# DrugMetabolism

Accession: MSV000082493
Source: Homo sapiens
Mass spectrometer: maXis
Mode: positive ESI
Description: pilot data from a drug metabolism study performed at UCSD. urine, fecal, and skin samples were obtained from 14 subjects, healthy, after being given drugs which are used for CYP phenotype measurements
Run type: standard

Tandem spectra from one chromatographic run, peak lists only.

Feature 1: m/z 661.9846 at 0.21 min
158.9648 265
216.9393 144
226.9516 572
227.0629 81
288.9254 144
353.8954 99
363.8424 123
420.8973 87
430.9195 144
476.8861 102
488.8883 84
561.8919 108
622.0280 358
659.9882 999

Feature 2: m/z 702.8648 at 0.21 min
158.9629 39
226.9514 262
227.9577 37
294.9402 53
362.9290 171
430.9200 141
498.9081 42
644.0114 999
645.0160 98

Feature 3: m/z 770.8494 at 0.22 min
90.9773 86
151.0658 84
158.9605 82
226.9511 999
251.7949 73
362.9296 241
416.8388 73
430.9133 459
431.9138 84
498.8958 194
566.9009 243
634.8660 127
681.3391 62
764.8467 62

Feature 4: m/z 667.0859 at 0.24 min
107.9674 84
289.9530 70
330.9429 81
367.8987 57
410.0565 51
411.9851 70
500.7951 77
535.8188 86
539.9984 163
558.0129 73
621.9341 90
622.0292 999
622.1223 119
623.0361 262

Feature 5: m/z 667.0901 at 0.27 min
186.9603 101
270.0018 70
290.9402 92
426.8563 98
426.8861 109
474.8851 67
535.8080 84
574.8732 118
600.8871 70
609.7908 70
622.0267 999
623.0443 199
624.0550 162
652.8281 70

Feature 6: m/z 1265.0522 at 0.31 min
643.8668 61
644.0097 999
645.0237 110
648.3074 80
836.6619 37
867.2332 108
890.2085 47
1128.7198 77
1130.1409 89
1135.7003 65
1136.6752 87
1181.7047 47

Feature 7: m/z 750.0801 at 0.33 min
129.0520 999
130.0524 98
133.0370 101
182.9665 98
488.9283 110
528.7973 113
542.7925 74
556.9194 141
568.7446 92
569.9063 95
600.7592 86
644.0084 202
711.8379 104
714.6890 74

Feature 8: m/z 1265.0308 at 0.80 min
80.9469 36
211.0213 46
245.1161 29
442.0865 32
643.8597 30
643.8953 32
644.0111 999
644.9855 142
645.0192 141
686.7034 37
821.2522 36
932.6548 54
1152.5189 32
1158.4529 42

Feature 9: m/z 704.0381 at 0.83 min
186.9613 31
280.9321 21
602.0311 40
641.4911 26
643.8651 20
644.0096 999
645.0140 190
646.0028 55
649.2831 24

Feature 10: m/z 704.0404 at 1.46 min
508.8404 23
602.0371 31
644.0112 999
645.0152 182
657.9617 22

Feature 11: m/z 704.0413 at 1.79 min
511.8351 21
532.9485 35
612.8111 24
643.9340 29
644.0096 999
644.7328 26
645.0158 186
646.0164 57

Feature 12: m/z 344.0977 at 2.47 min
95.0589 81
166.9519 113
248.8664 55
266.9103 49
298.0563 93
315.0645 247
316.0683 102
317.0191 61
327.0634 90
344.0952 999

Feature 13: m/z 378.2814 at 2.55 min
118.0850 999
119.0911 91
199.1017 67
211.0239 91
212.8723 72
218.8858 83
250.9735 56
261.1521 43
261.2094 190
262.1913 56
276.9550 99
294.9666 51
315.9293 67
340.1480 72

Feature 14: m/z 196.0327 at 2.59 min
134.8827 438
136.0437 508
163.0490 526
164.0166 999

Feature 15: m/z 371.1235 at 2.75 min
188.0702 84
189.0655 57
190.0843 999
191.0878 222
204.0264 167
208.1072 76
220.0408 279
221.0307 663
222.0293 144
223.0270 66
320.9938 71
349.0096 63
353.1083 141
371.1199 572

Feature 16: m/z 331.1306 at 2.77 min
149.0678 23
150.0911 45
151.0965 28
152.0910 19
168.0995 20
182.0621 64
283.1312 43
284.1364 18
296.1355 19
298.1541 29
300.1640 20
316.1072 30
329.1174 37
331.1316 999

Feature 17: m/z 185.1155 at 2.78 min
127.0928 111
145.1023 159
163.1160 175
168.1270 72
171.0338 37
183.0231 70
185.1142 999

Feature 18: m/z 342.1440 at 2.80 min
147.0600 44
150.0737 56
241.1214 33
268.1053 44
280.0706 63
282.0634 42
283.0937 32
295.0925 82
298.1163 122
310.1201 30
313.8332 40
330.1373 41
340.1572 38
342.1457 999

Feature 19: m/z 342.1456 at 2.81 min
147.0545 47
150.0717 38
217.0795 25
268.1115 30
280.0741 56
286.1517 36
295.0680 26
295.0964 36
296.0912 25
298.1239 38
310.1157 27
327.1254 40
339.9939 25
342.1448 999

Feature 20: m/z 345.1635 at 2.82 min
122.0581 28
136.0767 90
151.0986 151
168.1034 124
180.0463 25
198.0332 31
198.0594 595
240.1294 29
298.1145 27
298.1567 28
302.1537 29
330.1407 28
343.1601 59
345.1664 999

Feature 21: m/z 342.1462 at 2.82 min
161.0683 52
180.0483 80
211.0923 61
242.1153 64
243.9237 50
271.1288 57
283.0911 61
283.1291 59
299.1228 91
306.0494 52
311.1230 57
312.0878 86
317.2054 64
342.1485 999

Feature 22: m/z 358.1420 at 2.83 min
150.0756 81
152.0855 143
241.7997 83
270.1172 72
271.1777 81
284.1400 76
285.1461 110
288.8842 76
296.9899 87
298.1517 92
300.1711 551
308.0915 76
356.1310 193
358.1429 999

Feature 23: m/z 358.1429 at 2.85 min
109.0736 59
152.0922 102
190.1138 60
255.1250 65
282.1130 59
282.1608 56
284.1335 71
285.1405 246
299.1501 52
300.1711 478
301.1693 69
356.1297 71
356.1584 109
358.1414 999

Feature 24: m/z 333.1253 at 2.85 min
150.0887 67
167.1059 35
168.1194 42
182.0644 70
245.8590 41
259.1341 67
271.1465 35
277.2441 37
283.1259 114
284.0981 49
297.1432 35
299.1661 34
331.0878 70
331.1316 999

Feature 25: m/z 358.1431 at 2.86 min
121.0904 44
152.0875 141
165.0990 119
255.1365 79
273.7090 41
284.1321 148
285.1406 404
286.1464 92
298.1507 46
299.1568 136
300.1672 330
301.1677 79
356.1189 97
358.1418 999

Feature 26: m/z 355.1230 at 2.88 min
149.0799 160
152.0903 99
165.1024 107
255.0128 69
280.1049 93
281.1137 76
281.1449 87
282.1240 133
283.1324 75
284.1302 70
296.1406 75
297.1462 314
300.1723 122
355.1230 999

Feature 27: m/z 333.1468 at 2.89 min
120.0803 33
149.0729 20
150.0911 147
151.0956 29
152.0883 57
182.0641 386
184.0591 24
250.9372 21
269.1464 24
297.1396 24
299.1588 54
300.1642 98
331.1324 376
333.1450 999

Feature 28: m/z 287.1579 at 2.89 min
90.9743 32
135.1132 19
150.0697 18
225.1123 24
229.1284 24
238.0944 33
257.1119 63
268.2279 23
272.1353 149
273.1352 19
283.0829 19
287.1590 999

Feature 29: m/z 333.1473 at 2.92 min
149.0707 48
150.0921 99
151.0990 119
152.0882 106
182.0645 200
185.1117 41
247.0663 59
285.1437 53
289.0638 42
299.1523 47
300.1684 134
331.1327 673
331.2054 64
333.1469 999

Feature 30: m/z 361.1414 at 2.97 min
144.9559 74
180.9771 82
196.9305 137
248.8022 91
267.1437 89
271.1264 179
283.0971 76
299.1233 428
300.1236 308
312.0806 95
313.1454 122
329.1168 143
330.1147 82
361.1416 999

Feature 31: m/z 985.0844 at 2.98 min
216.9294 35
226.9538 25
334.0554 133
336.0473 34
352.0598 33
364.0625 999
365.0725 102
366.0579 186
368.0638 39
382.0763 24
644.0055 396
645.0208 75
848.7902 24
979.8693 28

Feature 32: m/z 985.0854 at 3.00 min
187.0577 22
334.0554 125
336.0375 30
363.9513 22
364.0628 999
365.0646 154
366.0601 226
367.0677 26
644.0126 218
645.0121 50

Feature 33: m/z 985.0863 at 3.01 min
209.0746 33
334.0550 107
354.0641 34
364.0244 48
364.0627 999
365.0687 143
366.0634 250
367.0605 63
368.9820 34
643.9105 33
644.0079 286
823.6190 44
834.1529 39
865.6683 35

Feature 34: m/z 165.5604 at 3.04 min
84.9602 999
103.0083 222
109.0652 160
113.0140 259
125.9784 364
138.0697 228
153.8957 185
157.0579 234

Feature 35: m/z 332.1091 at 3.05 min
213.0878 31
253.1065 35
294.1341 34
295.1421 207
296.1440 45
330.1117 999
332.1091 587

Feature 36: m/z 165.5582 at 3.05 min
84.9589 999
102.9688 240
125.0595 162
125.9859 519
140.0532 100
162.0141 329

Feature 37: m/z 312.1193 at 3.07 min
80.9504 61
189.0586 58
192.9746 55
213.0072 52
231.1013 66
233.0641 44
244.0788 47
248.8889 48
252.8827 61
271.0892 52
276.1473 47
292.9814 52
293.0779 60
312.1192 999

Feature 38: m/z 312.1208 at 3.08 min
138.0111 42
143.0511 30
160.0901 39
193.0838 30
205.1018 52
206.1678 45
215.0017 41
269.0873 35
270.0845 47
276.1441 73
277.1536 57
281.9276 32
310.0926 132
312.1219 999

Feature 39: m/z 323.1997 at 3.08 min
159.0815 111
204.9646 145
209.0608 221
217.0211 115
223.0785 247
227.1436 132
244.0283 293
246.9861 106
250.0823 136
285.0547 111
290.1206 123
291.1221 803
309.0437 111
323.1963 999

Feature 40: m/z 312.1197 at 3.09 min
132.0776 63
189.0225 99
194.9828 54
195.0474 78
205.0187 56
210.9206 61
218.0228 59
220.8884 57
243.0729 57
246.9352 63
251.2638 57
271.0977 108
310.0906 134
312.1231 999

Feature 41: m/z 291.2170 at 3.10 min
90.9775 82
148.0808 65
158.9991 93
162.0956 104
172.9608 80
189.0449 69
213.1384 104
214.9139 84
215.1423 160
230.9930 58
241.1645 78
273.2672 35
274.8888 76
291.2166 999

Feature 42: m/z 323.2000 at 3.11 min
95.0429 280
162.0289 193
171.0813 200
181.0427 200
182.0506 193
200.9659 226
209.0597 253
213.1265 200
217.1496 280
220.9511 200
231.0576 220
287.2193 406
291.1177 999
309.0614 200

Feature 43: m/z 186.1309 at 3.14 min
75.0266 52
84.9608 78
93.0345 74
99.0589 56
127.0921 110
145.1045 229
162.9959 74
163.1154 999
163.9378 48
164.1171 144
181.1275 217
186.1341 142

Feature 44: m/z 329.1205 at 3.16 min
193.1036 220
208.0568 181
209.0648 322
224.0811 197
247.0490 186
253.1093 451
254.1204 265
271.0666 186
291.1104 226
295.0098 192
295.0919 192
295.1403 683
299.0668 322
327.0920 999

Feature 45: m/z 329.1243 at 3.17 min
137.0099 204
184.0673 268
201.0000 250
209.0662 287
253.1062 426
283.0852 333
287.2049 240
289.1517 333
291.1212 620
294.1346 694
295.1416 999
300.0662 222
314.0931 398
327.0981 768

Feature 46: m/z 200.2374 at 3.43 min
80.9478 80
89.9666 85
99.0795 73
126.1282 85
176.9771 89
200.2389 999

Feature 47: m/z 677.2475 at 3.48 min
285.1398 90
286.1461 110
297.1465 108
298.1495 135
300.1622 289
301.1687 140
328.1106 536
330.1225 183
331.1297 999
332.1354 232
333.1280 106
543.0927 192
674.2316 137
677.2485 145

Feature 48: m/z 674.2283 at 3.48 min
149.0779 191
182.0657 154
285.1424 240
295.1342 133
297.1473 411
300.1653 369
328.1147 352
330.1260 201
331.1324 999
332.1352 360
333.1326 145
364.1047 138
573.2043 131
674.2305 163

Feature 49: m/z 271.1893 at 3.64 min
83.0227 44
85.0951 36
159.0202 32
172.9086 41
195.1410 151
198.8646 29
222.0101 26
256.1800 39
271.1913 999

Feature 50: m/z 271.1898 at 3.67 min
80.9462 61
176.9423 100
204.9659 68
256.9887 75
271.1870 999

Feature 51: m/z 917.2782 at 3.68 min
163.0725 75
296.2551 999
297.2610 249
470.7614 52
533.7354 65
559.8179 50
566.7283 50
567.7128 55
571.7587 108
662.7631 61
679.7401 58
710.6619 58
761.5706 52
861.6937 57

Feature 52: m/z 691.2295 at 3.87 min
281.0771 80
296.1080 663
299.1234 999
300.1259 385
311.1213 217
312.1271 78
314.1432 490
319.7068 78
348.3249 85
508.7070 80
533.0273 83
584.9518 80
618.9642 90
631.0006 97

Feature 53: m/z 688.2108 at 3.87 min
222.8853 56
296.1045 222
297.1086 84
299.1221 999
300.1192 96
304.0723 68
311.1300 173
314.1444 358
315.1564 63
324.8853 58
525.2611 67
554.8607 62
582.3999 62
688.2133 62

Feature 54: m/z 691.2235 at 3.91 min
103.9803 86
162.0816 94
285.0273 104
296.1007 507
299.1220 999
300.1242 320
314.1448 446
315.1555 114
464.8287 91
491.8183 86
510.2973 91
567.7474 86
626.8923 96
688.2433 127

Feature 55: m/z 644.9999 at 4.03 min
293.2196 223
294.9436 237
325.2926 269
329.1206 618
364.7561 184
377.8810 191
390.7971 230
415.0082 191
486.8458 197
498.4106 197
574.3033 197
642.9894 191
643.0584 197
645.0092 999

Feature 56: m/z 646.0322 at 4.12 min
80.9488 65
283.1771 39
313.2131 44
329.1122 128
359.9338 44
392.0189 54
400.7957 39
465.0470 49
511.7536 49
597.9602 77
599.0763 90
643.8544 39
644.0065 999
644.3111 44

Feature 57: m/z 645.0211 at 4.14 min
194.9315 271
226.9464 347
283.0733 391
290.8714 282
312.8465 271
329.1074 271
331.1168 999
394.8606 456
402.7891 271
464.8087 326
516.7363 282
518.9995 304
540.7108 488
642.2736 586

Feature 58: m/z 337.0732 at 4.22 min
80.9422 75
140.0707 82
179.1052 60
221.0385 82
230.1184 95
236.9659 52
275.2670 77
279.2288 57
300.0603 135
321.1907 85
335.2158 112
335.3003 55
337.0763 999

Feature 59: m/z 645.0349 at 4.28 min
194.9319 617
226.9485 553
240.8485 702
288.9230 871
335.1531 871
390.9046 723
492.9048 999
498.8031 957
499.0287 595
521.1746 553
525.0585 638
584.7378 617
585.0434 659
642.3337 553

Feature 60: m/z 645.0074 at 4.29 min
239.0906 250
266.9046 309
274.8669 132
302.8991 206
335.2015 213
337.1835 272
383.7869 118
578.6839 294
580.8215 213
641.3120 265
642.3229 154
645.0121 999

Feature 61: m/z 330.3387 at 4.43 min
111.1154 100
174.9727 54
263.2372 56
284.8879 80
288.8175 65
289.1588 126
298.1686 48
314.2707 39
328.2911 78
330.3401 999

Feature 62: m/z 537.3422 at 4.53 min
266.8184 39
278.7974 41
328.9313 79
371.1715 56
388.9877 66
403.2924 96
409.2113 41
451.0754 45
485.4975 62
491.9129 99
537.3452 999

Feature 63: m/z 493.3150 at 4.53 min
132.9516 94
157.0280 97
210.9675 74
212.2365 80
238.8728 71
260.8438 74
360.8601 123
392.8067 114
399.7831 74
423.0343 71
431.0025 74
451.0242 80
475.2173 68
493.3087 999

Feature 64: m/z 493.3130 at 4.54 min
216.8658 58
234.9115 37
293.2104 74
345.2327 53
367.2607 49
372.0259 74
393.1572 64
405.2747 68
441.7982 41
490.4266 33
493.3109 999

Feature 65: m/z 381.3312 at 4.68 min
82.9433 52
89.0602 69
161.0200 104
268.9615 77
276.8861 56
320.7765 77
347.2811 114
363.3119 54
379.2139 89
381.3331 999

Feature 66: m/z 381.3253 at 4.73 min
82.9423 682
111.0371 756
112.0375 853
132.9906 658
239.2257 926
263.9039 780
298.9734 512
323.0374 609
341.4121 707
343.2156 999
347.2800 633
360.0738 975
361.2191 560
363.3055 658

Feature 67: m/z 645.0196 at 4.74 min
214.9282 475
333.8964 699
346.8049 500
418.8795 724
438.9175 475
462.8531 899
474.9581 774
474.9931 574
530.7875 999
563.6590 624
579.1067 749
580.6672 675
602.2342 425
632.0543 724

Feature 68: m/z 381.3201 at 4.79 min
135.0819 764
162.9962 676
260.8822 794
262.8281 646
305.9473 940
319.2145 529
321.2828 999
363.3103 764
379.2816 646

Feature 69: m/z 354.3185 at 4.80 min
101.0400 120
111.0564 85
117.0691 126
131.0887 193
133.0818 104
225.1870 95
295.2768 114
313.2899 285
315.1341 114
317.2856 95
331.3060 999
332.3077 392
349.3234 111
354.3194 923

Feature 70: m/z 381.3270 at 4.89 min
113.1327 85
145.0447 81
155.9748 51
194.9187 37
203.0234 91
234.2836 37
316.2351 73
324.1976 95
363.2839 41
363.3225 120
365.2972 67
369.0206 97
381.3309 999

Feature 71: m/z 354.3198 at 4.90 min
77.0128 164
99.0634 274
111.0602 137
113.0774 308
117.0723 664
129.0762 164
131.0901 496
135.0823 164
156.1382 144
313.2923 999
331.3063 753
332.3100 270
349.3093 140
354.3191 544

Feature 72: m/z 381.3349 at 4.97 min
121.0608 92
124.0504 102
126.9443 80
152.9352 80
164.0759 82
168.0633 80
218.0930 104
266.7917 80
336.9857 94
358.1963 94
364.3208 119
365.3007 82
367.7745 127
381.3304 999

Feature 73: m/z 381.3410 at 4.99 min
80.9480 872
107.9717 701
110.1023 638
111.0368 872
123.0749 999
153.1077 446
230.9951 574
321.2342 722
341.9623 383
347.2968 617
364.3250 701

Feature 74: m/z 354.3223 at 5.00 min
80.9482 154
89.0391 75
95.0147 106
113.0781 99
119.0666 71
121.0669 78
129.0717 82
147.0835 118
295.2709 82
313.2934 544
331.3028 999
332.3043 276
349.3152 154
354.3229 460

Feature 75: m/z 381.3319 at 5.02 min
95.0845 55
182.9760 56
198.9936 40
210.8193 37
212.8860 50
237.2752 35
324.2853 47
325.2832 53
333.2018 40
333.2377 50
363.3067 30
364.3181 29
365.3004 94
381.3300 999

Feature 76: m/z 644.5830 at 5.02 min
80.9417 666
119.0863 740
121.0115 518
229.8832 611
229.9856 592
311.1991 611
315.0710 463
391.2926 999
407.3040 296
466.9042 666
526.6667 370
587.5424 518
590.5169 666
644.5893 315

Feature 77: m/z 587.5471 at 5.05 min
182.8901 79
276.8836 82
280.1516 117
286.9138 76
310.0682 96
408.8987 91
410.7840 96
414.7217 82
439.1397 79
559.6274 85
581.1322 91
584.9448 82
585.1050 88
587.5496 999

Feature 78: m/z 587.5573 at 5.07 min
82.9445 66
90.9775 95
226.9548 73
284.8994 68
326.8996 66
389.9661 71
415.2889 66
425.7668 56
455.9871 64
463.9966 73
476.4793 59
543.9703 88
548.9716 59
587.5489 999

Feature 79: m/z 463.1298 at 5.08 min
207.0338 200
209.0267 192
223.0639 999
224.0683 596
225.0419 268
281.0471 497
282.0535 240
283.0521 155
297.0786 172
299.0656 231
300.0776 183
301.0640 152
355.0612 186
371.1014 223

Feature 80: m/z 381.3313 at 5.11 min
82.9436 66
196.8704 59
215.1316 73
245.1105 73
277.2365 48
323.2527 46
327.8019 53
331.9536 70
342.2341 64
363.3179 185
379.2497 77
381.3305 999

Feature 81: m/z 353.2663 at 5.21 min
77.0008 120
99.0624 158
107.0523 118
113.0784 158
117.0720 150
129.0715 101
131.0881 111
149.1007 116
313.2931 701
314.2962 139
331.2378 160
331.3034 999
332.3086 208
353.2713 593

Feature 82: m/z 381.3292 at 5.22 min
129.0719 49
196.8636 115
277.1996 58
329.2469 47
343.1271 58
345.2713 51
348.3079 68
363.3205 177
365.2707 103
366.2998 55
367.2993 58
379.2170 49
381.3293 999

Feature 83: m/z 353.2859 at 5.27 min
77.0043 96
89.0394 57
95.0155 82
99.1034 63
103.0512 59
113.1379 52
131.0875 141
191.2135 67
295.2779 124
296.2865 71
313.2898 117
331.2621 59
331.3029 999
332.3087 239

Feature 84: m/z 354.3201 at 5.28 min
75.0228 74
77.0029 225
113.0767 80
141.1084 93
184.1560 76
238.8438 82
293.2601 86
295.2836 154
313.2937 210
314.2952 233
331.3051 999
332.3038 234
333.3280 84
354.3170 439

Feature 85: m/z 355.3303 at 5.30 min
75.0254 144
91.0562 74
118.0787 74
127.0948 85
129.0717 209
131.0923 76
135.0825 102
146.1014 111
313.2946 157
331.2549 107
331.3058 999
332.2999 240
333.3147 83
349.3094 166

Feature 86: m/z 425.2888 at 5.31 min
80.9445 64
132.0530 88
166.0517 67
198.8693 123
265.8821 73
284.8134 158
287.8170 93
307.1521 76
338.1633 91
340.7807 70
355.0828 114
406.3658 85
423.2511 76
425.2865 999

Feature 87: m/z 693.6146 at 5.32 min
137.0136 88
168.9662 108
175.0153 94
196.8613 106
299.7702 86
331.0055 80
352.8877 86
378.2781 103
528.2771 137
603.4249 83
637.0103 108
649.1325 91
675.6092 325
693.6115 999

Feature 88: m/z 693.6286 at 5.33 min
127.0307 596
254.8301 473
258.9551 613
266.1058 473
266.8477 823
285.0261 473
354.2734 543
356.8537 578
437.1862 526
579.1252 473
611.2534 455
674.6535 438
675.6088 999
676.6145 526

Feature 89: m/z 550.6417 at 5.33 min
138.9042 421
190.9015 349
279.8658 289
293.1523 265
298.3518 999
299.1220 397
309.0316 289
383.8477 385
401.3387 301
408.7482 337
412.1496 289
482.7728 289
536.4290 385
543.9822 361

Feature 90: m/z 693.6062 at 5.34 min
175.9926 78
260.9818 71
270.9878 96
331.1026 78
367.2596 107
406.0005 73
552.1373 119
577.5187 78
656.2276 87
675.6063 181
676.6020 98
691.3645 75
691.4786 78
693.6163 999

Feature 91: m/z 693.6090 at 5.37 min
171.9126 59
198.8628 44
223.9724 41
244.8446 49
339.1970 60
439.3158 39
460.0630 39
482.9880 67
492.5183 57
524.9078 59
675.6075 241
676.6205 85
678.5863 60
693.6130 999
